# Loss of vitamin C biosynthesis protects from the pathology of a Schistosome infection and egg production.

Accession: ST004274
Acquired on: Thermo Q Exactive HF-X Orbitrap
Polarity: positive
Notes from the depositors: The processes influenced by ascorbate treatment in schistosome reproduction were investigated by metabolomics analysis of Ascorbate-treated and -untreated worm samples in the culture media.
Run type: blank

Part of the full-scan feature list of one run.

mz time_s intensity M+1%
89.079 290 1.7e5 -
698.252 290 1.4e5 -
130.086 290 7.4e4 -
253.143 292 2.3e5 -
187.126 292 1.8e5 -
144.101 292 1.4e5 -
279.093 292 1.3e5 -
202.969 292 1.2e5 -
146.018 292 8.8e4 -
166.072 293 1.5e5 -
148.096 293 1.2e5 -
189.123 294 1.4e6 -
126.102 294 1.2e5 -
195.031 294 8.9e4 -
229.154 295 3.8e5 -
546.398 295 1.7e5 -
722.507 295 1.0e5 -
266.053 295 9.6e4 -
227.102 296 2.7e5 -
109.076 296 2.1e5 -
354.284 296 1.2e5 -
166.081 297 8.9e5 -
166.089 297 8.5e5 -
166.125 297 6.8e5 -
127.072 297 6.1e5 -
114.091 297 5.1e5 -
118.110 297 2.4e5 -
166.096 297 1.7e5 -
159.112 297 1.4e5 -
94.045 297 1.4e5 -
121.077 297 1.4e5 -
86.111 297 1.3e5 -
160.096 297 1.3e5 -
270.148 297 1.2e5 -
120.072 297 1.2e5 -
166.090 298 1.2e6 -
210.050 298 1.0e6 -
120.083 298 7.4e5 15
166.091 298 5.7e5 -
226.023 298 4.0e5 -
